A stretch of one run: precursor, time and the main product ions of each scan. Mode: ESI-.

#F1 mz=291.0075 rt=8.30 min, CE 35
64.9136, 31;
68.9953, 35;
92.9952, 142;
100.9331, 127;
116.9952, 872;
128.9957, 51;
144.9906, 33;
166.9918, 998;
178.9916, 35;
180.9887, 46;
181.0886, 31;
182.9866, 65;
186.9980, 999;
193.1519, 35;
195.0424, 31;
207.0043, 182;
210.9814, 46;
230.9885, 38

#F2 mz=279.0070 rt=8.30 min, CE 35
68.9953, 999;
92.9952, 229;
94.9943, 174;
96.9596, 104;
104.9952, 326;
107.0497, 54;
108.9901, 42;
112.9850, 648;
116.9951, 108;
120.9901, 58;
125.0015, 69;
145.0075, 842;
155.0112, 45;
170.9870, 51;
190.9917, 42;
209.0035, 105;
218.9868, 58;
234.0803, 36

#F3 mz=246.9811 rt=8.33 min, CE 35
68.9953, 272;
92.9952, 74;
116.9279, 42;
118.9921, 38;
130.9919, 999;
140.9951, 36;
178.9919, 48;
180.9884, 42;
246.9801, 61

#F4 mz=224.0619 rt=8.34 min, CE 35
79.9569, 44;
96.9595, 999;
224.0612, 34

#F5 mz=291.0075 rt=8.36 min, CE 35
68.9955, 58;
92.9952, 150;
99.0046, 31;
100.9331, 118;
116.9951, 876;
128.9957, 35;
162.9990, 56;
166.9918, 947;
167.9947, 31;
182.9872, 36;
186.9980, 999;
202.9926, 40;
204.9893, 45;
207.0042, 323;
230.9876, 40;
250.9938, 34

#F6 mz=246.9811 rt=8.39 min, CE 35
68.9953, 319;
92.9953, 37;
116.9280, 36;
130.9919, 999;
140.9951, 38;
178.9919, 41;
246.9801, 61

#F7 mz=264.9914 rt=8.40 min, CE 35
68.9953, 999;
112.9850, 565;
130.9919, 56

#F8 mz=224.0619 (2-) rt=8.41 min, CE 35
96.9597, 999;
149.6189, 38;
149.6290, 32;
224.0615, 599;
351.1634, 88

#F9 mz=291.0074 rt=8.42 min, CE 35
68.9954, 66;
92.9952, 154;
100.9331, 108;
116.9279, 30;
116.9951, 781;
128.9956, 34;
166.9918, 831;
182.9871, 50;
186.9980, 999;
202.9920, 50;
207.0041, 196;
210.9817, 41;
227.0101, 30;
230.9877, 38

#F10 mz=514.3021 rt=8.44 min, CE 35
59.0134, 136;
71.0135, 193;
72.9927, 95;
73.0291, 189;
75.0084, 999;
85.0291, 822;
86.0244, 59;
87.0083, 70;
95.0135, 92;
99.0083, 83;
113.0240, 661;
157.0138, 43;
175.0244, 41;
308.2597, 61;
320.2591, 51;
338.2420, 57;
338.2701, 74;
514.3028, 515

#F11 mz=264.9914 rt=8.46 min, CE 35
68.9953, 999;
112.9850, 625;
128.9952, 54;
130.9919, 399;
140.9951, 30;
194.9877, 37

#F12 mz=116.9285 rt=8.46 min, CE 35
99.9252, 999;
116.9279, 605

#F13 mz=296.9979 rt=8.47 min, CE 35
68.9953, 999;
92.9952, 39;
112.9850, 880;
142.9919, 31;
162.9981, 32

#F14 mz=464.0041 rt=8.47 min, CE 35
61.9879, 42;
68.9954, 47;
74.0243, 125;
78.9585, 116;
112.9367, 131;
112.9850, 88;
140.0115, 39;
183.0371, 57;
196.0375, 50;
219.8447, 32;
256.0521, 31;
268.0522, 40;
285.0543, 35;
288.0583, 127;
305.0612, 739;
320.0846, 999;
321.0882, 37;
384.0465, 290

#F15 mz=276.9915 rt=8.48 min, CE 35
53.0739, 37;
68.9953, 51;
68.9973, 39;
91.9310, 36;
92.9952, 93;
94.9937, 44;
104.9953, 67;
116.9955, 52;
128.9959, 61;
134.0368, 51;
140.9950, 121;
157.0422, 38;
161.0017, 55;
186.1244, 39;
188.9962, 63;
192.9885, 999;
216.9900, 49;
217.2321, 41

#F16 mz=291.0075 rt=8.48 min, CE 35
62.9885, 37;
68.9953, 84;
92.9953, 135;
100.9331, 133;
111.0051, 32;
116.9951, 731;
128.9960, 38;
135.0053, 36;
140.9958, 37;
166.9918, 721;
182.9872, 50;
186.9980, 999;
202.9921, 51;
204.9885, 42;
207.0042, 165;
227.0102, 31;
230.9875, 34

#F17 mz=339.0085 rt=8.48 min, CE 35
68.9953, 373;
92.9953, 337;
94.9944, 999;
104.9953, 245;
112.9850, 499;
116.9952, 643;
127.0006, 892;
128.9958, 324;
132.9901, 522;
144.9907, 506;
152.9961, 266;
164.9959, 216;
166.9919, 401;
182.9868, 271;
186.9982, 277;
194.9866, 286;
214.9926, 281;
230.9873, 251

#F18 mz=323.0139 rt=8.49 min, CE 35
92.9954, 99;
94.9943, 79;
96.9597, 109;
102.9329, 102;
111.0054, 86;
128.9953, 213;
142.9922, 67;
146.9604, 164;
154.9919, 70;
166.9921, 70;
178.9917, 999;
192.9886, 168;
194.9867, 88;
198.9980, 707;
216.9881, 102;
219.0039, 297;
239.0105, 127;
242.9863, 81

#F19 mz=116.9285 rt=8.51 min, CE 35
99.9252, 999;
116.9279, 586

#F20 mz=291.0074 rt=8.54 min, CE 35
62.9884, 42;
68.9953, 117;
92.9952, 173;
94.9944, 68;
100.9331, 118;
104.9951, 34;
108.9903, 51;
116.9952, 781;
128.9958, 52;
154.9922, 41;
164.9958, 35;
166.9918, 735;
182.9868, 34;
186.9980, 999;
202.9923, 44;
204.9887, 51;
207.0040, 199;
230.9872, 62

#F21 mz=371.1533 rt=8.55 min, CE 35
68.9952, 100;
79.9568, 895;
92.9951, 107;
94.9943, 173;
96.9595, 406;
101.9402, 135;
112.9849, 148;
128.9960, 98;
145.9301, 140;
152.9961, 103;
178.9918, 118;
198.9983, 94;
206.9867, 113;
226.9932, 94;
247.2060, 125;
273.1853, 875;
291.1962, 999;
371.1532, 534

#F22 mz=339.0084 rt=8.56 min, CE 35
68.9953, 700;
92.9952, 444;
94.9944, 999;
108.9901, 226;
112.9850, 801;
116.9952, 742;
120.9900, 225;
128.9957, 337;
132.9901, 471;
144.9904, 375;
164.9963, 286;
166.9918, 454;
182.9864, 377;
186.9982, 271;
194.9866, 442;
202.9923, 244;
214.9930, 346;
232.9836, 270

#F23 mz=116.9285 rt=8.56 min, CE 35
99.9252, 999;
116.9279, 545

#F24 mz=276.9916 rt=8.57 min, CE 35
68.9953, 167;
70.9935, 52;
92.9952, 167;
94.9936, 47;
111.0056, 225;
116.9951, 113;
120.9895, 59;
128.9956, 65;
140.9952, 153;
152.9950, 62;
161.0015, 45;
164.9963, 56;
168.9900, 91;
188.9961, 83;
192.9885, 999;
216.9901, 67;
236.9966, 56;
238.9886, 51

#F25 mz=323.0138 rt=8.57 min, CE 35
68.9954, 77;
92.9952, 168;
94.9946, 70;
96.9596, 72;
102.9331, 63;
116.9952, 86;
128.9953, 209;
132.9903, 61;
146.9604, 119;
154.9919, 89;
169.0076, 93;
178.9918, 999;
192.9890, 114;
198.9980, 708;
214.9925, 72;
216.9889, 67;
219.0044, 335;
242.9871, 106

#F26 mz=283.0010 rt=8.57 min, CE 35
68.9955, 217;
92.9954, 241;
99.0048, 157;
104.9954, 175;
108.9905, 144;
116.9952, 791;
128.9952, 999;
132.9900, 356;
156.9898, 368;
164.9965, 136;
166.9918, 579;
176.9960, 185;
178.9920, 411;
179.0120, 190;
194.9867, 719;
214.9928, 188;
222.9814, 361;
242.9880, 185

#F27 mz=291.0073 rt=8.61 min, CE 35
68.9954, 79;
92.9952, 229;
100.9331, 54;
108.9902, 77;
116.9951, 816;
128.9960, 41;
137.0016, 42;
154.9923, 61;
166.9918, 833;
182.9869, 63;
183.0059, 46;
186.9979, 999;
202.9929, 62;
204.9887, 60;
207.0041, 242;
210.9814, 44;
230.9865, 43;
250.9933, 43

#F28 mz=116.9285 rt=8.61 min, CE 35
99.9252, 999;
116.9279, 575

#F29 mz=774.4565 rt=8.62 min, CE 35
107.0497, 120;
151.0394, 999;
279.1225, 695

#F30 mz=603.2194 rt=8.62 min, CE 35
189.1282, 33;
257.1155, 60;
275.1259, 273;
301.1053, 999;
603.2176, 40

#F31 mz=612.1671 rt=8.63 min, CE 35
106.0420, 376;
107.0498, 235;
116.9281, 219;
163.0396, 224;
266.0027, 141;
268.0183, 244;
298.0291, 244;
312.0085, 129;
333.0422, 138;
334.0500, 120;
384.0655, 374;
396.1023, 208;
409.1099, 98;
440.0921, 107;
453.0999, 136;
484.0816, 649;
497.0895, 189;
612.1659, 999

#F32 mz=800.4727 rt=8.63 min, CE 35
107.0497, 132;
151.0393, 999;
279.1224, 740

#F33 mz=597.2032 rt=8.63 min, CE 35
107.0497, 786;
151.0393, 700;
188.9952, 54;
267.1126, 52;
273.0888, 60;
291.0912, 199;
317.0786, 740;
335.0803, 204;
359.1165, 81;
381.1370, 450;
401.1631, 67;
419.1749, 51;
421.2448, 104;
425.1274, 98;
443.1374, 84;
469.1166, 190;
509.2210, 53;
597.2007, 999

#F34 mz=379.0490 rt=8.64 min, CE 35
83.9304, 72;
84.9382, 36;
99.9253, 807;
100.9331, 959;
107.0497, 588;
121.0289, 131;
151.0394, 999;
170.9749, 35;
188.9641, 67;
205.9668, 318;
206.9745, 140;
227.0010, 36;
228.0086, 72;
249.9566, 75;
250.9642, 80;
317.0475, 37;
335.0578, 39;
379.0476, 337

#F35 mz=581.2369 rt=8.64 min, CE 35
107.0497, 34;
151.0393, 45;
257.1149, 35;
258.1184, 31;
275.1252, 241;
276.1286, 214;
301.1046, 999;
302.1080, 983

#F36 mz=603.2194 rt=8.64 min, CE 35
275.1252, 307;
276.1286, 284;
301.1047, 999;
302.1081, 995

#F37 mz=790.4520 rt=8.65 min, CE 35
107.0497, 124;
151.0394, 999;
271.2267, 34;
279.1225, 756

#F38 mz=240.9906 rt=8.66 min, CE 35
68.9953, 119;
92.9952, 82;
104.9951, 87;
108.9900, 41;
116.9952, 68;
137.0013, 34;
152.9951, 45;
154.9918, 999;
192.9886, 185;
220.9833, 167

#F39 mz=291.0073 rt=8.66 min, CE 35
68.9953, 148;
68.9974, 53;
92.9952, 290;
94.9936, 59;
100.9330, 116;
108.9901, 131;
116.9951, 988;
121.0289, 44;
128.9960, 115;
154.9917, 160;
166.9918, 817;
174.9982, 169;
182.9868, 105;
186.9980, 999;
202.9915, 73;
204.9886, 70;
207.0041, 231;
230.9883, 48

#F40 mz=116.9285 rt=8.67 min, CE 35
99.9252, 999;
116.9279, 552

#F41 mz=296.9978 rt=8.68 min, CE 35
68.9953, 999;
92.9952, 145;
94.9941, 32;
108.9902, 52;
112.9850, 858;
116.9951, 90;
128.9959, 31;
132.9902, 39;
140.9953, 79;
144.9903, 34;
152.9953, 50;
161.0015, 41;
162.9982, 90;
173.0015, 33;
188.9962, 58;
190.9917, 50;
193.0075, 42;
216.9898, 39

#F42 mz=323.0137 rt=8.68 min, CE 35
68.9953, 242;
92.9952, 197;
94.9945, 96;
104.9954, 74;
112.9850, 245;
116.9951, 120;
128.9952, 206;
140.9955, 77;
146.9608, 79;
166.9919, 135;
178.9917, 999;
192.9886, 98;
194.9865, 118;
198.9980, 740;
214.9931, 79;
216.9883, 86;
219.0041, 322;
222.9813, 78

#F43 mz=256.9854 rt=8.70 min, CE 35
92.9952, 999;
140.9961, 84;
142.9919, 43;
208.9834, 35

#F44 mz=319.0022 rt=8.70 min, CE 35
68.9953, 259;
78.9586, 153;
92.9952, 316;
112.9849, 215;
116.9951, 999;
128.9952, 599;
144.9899, 184;
155.0108, 237;
166.9918, 769;
175.0169, 258;
182.9866, 265;
186.9979, 191;
190.9918, 157;
194.9866, 548;
204.9884, 209;
214.9927, 539;
218.9866, 238;
238.9931, 154

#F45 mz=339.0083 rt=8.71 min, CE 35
68.9953, 873;
92.9952, 620;
94.9942, 475;
108.9901, 301;
112.9849, 899;
116.9952, 999;
120.9899, 275;
128.9958, 330;
132.9901, 246;
142.9920, 253;
144.9902, 359;
154.9917, 409;
166.9919, 553;
182.9866, 260;
194.9866, 485;
204.9884, 249;
214.9928, 260;
232.9834, 303

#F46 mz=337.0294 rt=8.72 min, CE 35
68.9953, 270;
78.9585, 427;
92.9952, 258;
96.9690, 999;
108.9901, 168;
112.9849, 320;
116.9951, 613;
152.9954, 313;
154.9918, 210;
166.9918, 355;
170.9868, 177;
173.0011, 912;
186.9980, 170;
188.9961, 207;
193.0073, 989;
204.9885, 213;
213.0134, 480;
232.9833, 277

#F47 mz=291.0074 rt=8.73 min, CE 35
68.9953, 113;
92.9952, 321;
100.9331, 186;
104.9951, 72;
108.9901, 358;
116.9951, 826;
128.9960, 111;
154.9920, 168;
164.9958, 82;
166.9918, 737;
182.9866, 69;
186.9979, 999;
202.9923, 74;
204.9885, 130;
207.0040, 245;
210.9818, 72;
230.9873, 89;
250.9928, 69

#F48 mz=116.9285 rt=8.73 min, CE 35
99.9252, 999;
116.9279, 577

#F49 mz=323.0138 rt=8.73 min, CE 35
68.9953, 128;
92.9952, 210;
104.9952, 116;
112.9851, 101;
116.9953, 100;
128.9953, 196;
146.9606, 92;
166.9918, 121;
170.9866, 90;
178.9918, 999;
192.9891, 111;
194.9868, 134;
198.9979, 726;
214.9927, 99;
216.9883, 146;
219.0042, 294;
222.9813, 93;
239.0106, 116

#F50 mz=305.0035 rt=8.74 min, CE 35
68.9953, 121;
92.9952, 173;
104.9954, 83;
108.9901, 173;
116.9951, 277;
128.9953, 266;
140.9952, 240;
154.9919, 504;
161.0012, 320;
178.9917, 999;
181.0075, 372;
198.9978, 133;
201.0138, 102;
216.9884, 589;
220.9837, 89;
244.9834, 556;
245.0024, 102;
264.9893, 279

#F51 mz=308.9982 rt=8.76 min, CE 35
68.9954, 176;
92.9953, 132;
104.9954, 57;
108.9903, 46;
112.9854, 61;
116.9954, 122;
120.9902, 67;
128.9958, 52;
132.9903, 72;
152.9962, 49;
154.9922, 164;
182.9870, 72;
200.9966, 83;
204.9890, 999;
224.9953, 231;
240.9892, 78;
248.9975, 47;
268.9838, 52

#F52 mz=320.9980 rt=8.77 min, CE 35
68.9954, 172;
78.9586, 571;
92.9952, 309;
96.9690, 206;
102.9995, 182;
116.9279, 237;
116.9951, 999;
120.9900, 190;
128.9953, 263;
132.9899, 186;
144.9899, 435;
157.0075, 219;
164.9958, 189;
166.9917, 483;
170.9868, 389;
197.0023, 166;
216.9884, 472;
232.9833, 281

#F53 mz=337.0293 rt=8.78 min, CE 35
68.9953, 260;
78.9585, 265;
92.9953, 355;
96.9690, 485;
108.9901, 257;
112.9850, 298;
116.9952, 798;
132.9900, 585;
152.9955, 337;
154.9918, 433;
166.9918, 298;
173.0012, 999;
193.0074, 848;
204.9883, 310;
213.0134, 547;
228.9888, 326;
232.9834, 329;
256.9837, 262

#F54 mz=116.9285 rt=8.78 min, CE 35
99.9252, 999;
116.9279, 551

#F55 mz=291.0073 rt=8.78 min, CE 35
62.9884, 61;
68.9953, 141;
92.9952, 439;
100.9331, 201;
108.9900, 197;
116.9951, 898;
128.9955, 105;
142.9917, 88;
154.9918, 279;
166.9917, 890;
182.9868, 103;
186.9980, 999;
202.9924, 92;
204.9886, 173;
207.0041, 277;
229.1591, 64;
230.9873, 91;
250.9934, 62

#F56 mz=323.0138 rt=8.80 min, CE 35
68.9953, 162;
92.9952, 266;
108.9900, 105;
112.9849, 116;
116.9950, 113;
128.9953, 173;
146.9604, 78;
154.9920, 88;
166.9918, 188;
178.9917, 999;
192.9885, 90;
194.9867, 145;
198.9980, 677;
214.9927, 105;
216.9884, 238;
219.0042, 338;
239.0106, 98;
242.9871, 86

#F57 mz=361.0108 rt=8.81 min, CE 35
68.9953, 683;
92.9952, 194;
94.9944, 231;
112.9850, 999;
116.9951, 127;
130.9919, 308;
144.9906, 158;
164.9960, 106;
166.9920, 92;
176.9966, 80;
178.9917, 86;
180.9884, 105;
186.9988, 89;
188.9958, 90;
194.9870, 90;
204.9892, 82;
216.9889, 160;
280.9839, 78

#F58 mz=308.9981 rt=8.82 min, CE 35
68.9953, 140;
92.9952, 104;
99.0083, 59;
104.9952, 41;
112.9850, 108;
116.9951, 84;
128.9957, 51;
132.9898, 63;
135.0055, 43;
145.0074, 41;
152.9958, 67;
154.9919, 184;
173.0017, 54;
182.9870, 61;
200.9958, 66;
204.9884, 999;
224.9946, 212;
240.9890, 52

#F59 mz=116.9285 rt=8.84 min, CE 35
99.9252, 999;
116.9279, 565

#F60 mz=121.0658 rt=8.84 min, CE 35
70.9934, 53;
75.0083, 131;
77.0541, 999;
92.0261, 55;
102.0273, 39;
121.0652, 196

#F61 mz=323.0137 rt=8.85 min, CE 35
68.9953, 127;
92.9952, 213;
102.9330, 77;
112.9850, 144;
116.9952, 150;
128.9953, 187;
132.9901, 75;
142.9920, 116;
149.0015, 81;
166.9919, 197;
178.9918, 999;
192.9886, 81;
194.9867, 148;
198.9979, 829;
214.9921, 119;
216.9885, 219;
219.0041, 394;
242.9878, 92

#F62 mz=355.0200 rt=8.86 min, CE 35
68.9953, 165;
92.9953, 142;
94.9943, 111;
108.9901, 133;
112.9850, 156;
116.9952, 129;
128.9959, 163;
140.9951, 256;
154.9920, 116;
178.9918, 225;
190.9918, 859;
204.9889, 145;
206.9866, 158;
210.9978, 999;
226.9927, 133;
228.9883, 154;
231.0041, 651;
251.0103, 156

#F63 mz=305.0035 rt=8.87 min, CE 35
68.9953, 269;
92.9952, 251;
104.9952, 187;
108.9900, 262;
116.9951, 322;
128.9952, 296;
140.9950, 292;
154.9918, 789;
161.0012, 341;
178.9917, 999;
181.0076, 364;
192.9890, 145;
201.0138, 169;
216.9884, 866;
220.9833, 246;
224.9966, 173;
244.9832, 533;
264.9893, 388

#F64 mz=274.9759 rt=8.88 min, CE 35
68.9953, 153;
92.9952, 999;
108.9901, 48;
130.9919, 321;
140.9952, 44;
158.9867, 273;
274.9746, 46

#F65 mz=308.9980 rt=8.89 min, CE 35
63.9621, 55;
68.9954, 96;
80.9648, 278;
90.9855, 551;
92.9954, 243;
104.9955, 48;
108.9904, 72;
116.9953, 139;
117.0189, 94;
132.9904, 49;
135.0057, 44;
152.9967, 51;
154.9922, 169;
178.9653, 79;
182.9871, 64;
200.9962, 49;
204.9889, 999;
224.9954, 188

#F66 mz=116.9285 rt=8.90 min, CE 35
99.9252, 999;
116.9279, 551

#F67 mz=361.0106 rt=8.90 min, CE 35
68.9953, 765;
92.9952, 389;
94.9944, 317;
108.9900, 131;
112.9850, 999;
116.9952, 123;
128.9958, 144;
130.9920, 161;
140.9953, 148;
144.9907, 170;
166.9919, 127;
176.9963, 167;
204.9890, 110;
209.0029, 109;
216.9894, 177;
252.9890, 174;
280.9835, 112;
300.9900, 157

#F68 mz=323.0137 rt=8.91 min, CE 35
68.9953, 112;
92.9952, 348;
102.9330, 108;
108.9901, 101;
116.9951, 232;
128.9953, 147;
146.9606, 121;
166.9918, 199;
178.9918, 999;
194.9866, 116;
198.9979, 795;
214.9919, 108;
216.9884, 458;
219.0042, 423;
234.9978, 90;
242.9873, 89;
254.9856, 101;
282.9801, 218

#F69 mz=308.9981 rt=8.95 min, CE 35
63.9620, 86;
64.9698, 35;
80.9647, 467;
90.9854, 999;
178.9648, 112;
179.1069, 50;
204.9884, 161

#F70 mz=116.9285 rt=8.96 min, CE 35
99.9252, 999;
116.9279, 602

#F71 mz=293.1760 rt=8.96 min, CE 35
71.0134, 185;
92.9952, 35;
177.0913, 55;
192.1147, 100;
205.1224, 58;
220.1459, 435;
221.1536, 999;
236.1044, 465

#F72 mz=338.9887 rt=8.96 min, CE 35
68.9953, 274;
92.9952, 796;
108.9901, 409;
116.9951, 999;
128.9959, 314;
132.9900, 258;
142.9919, 247;
146.9868, 257;
154.9919, 596;
166.9918, 368;
170.9867, 324;
174.9982, 258;
182.9867, 383;
186.9982, 310;
202.9923, 327;
204.9883, 397;
221.1538, 381;
232.9834, 306

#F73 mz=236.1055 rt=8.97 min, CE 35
44.9977, 115;
56.9428, 68;
57.9507, 149;
58.9585, 148;
92.9952, 41;
101.9404, 999;
102.9482, 301;
145.9301, 205;
146.9379, 53;
148.0522, 54;
177.0913, 103;
192.1147, 66;
236.1047, 86

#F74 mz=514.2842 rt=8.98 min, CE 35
61.9880, 42;
68.9954, 51;
78.9586, 38;
94.9944, 83;
100.9331, 32;
106.9805, 35;
112.9849, 182;
116.9279, 95;
124.0070, 56;
168.0421, 44;
224.0681, 57;
234.9995, 32;
239.2376, 44;
264.9908, 39;
302.9851, 32;
350.9860, 35;
464.3130, 51;
514.2833, 999

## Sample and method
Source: Homo sapiens
Mass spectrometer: Thermo Orbitrap Fusion Lumos Tribrid
Treatment: CD19 CAR T cell therapy
Clinical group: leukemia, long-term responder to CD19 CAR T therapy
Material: bone marrow serum
Time: day 28 after CAR T infusion
Method: reversed-phase negative
Sample: sample source: Bone marrow serum
Project: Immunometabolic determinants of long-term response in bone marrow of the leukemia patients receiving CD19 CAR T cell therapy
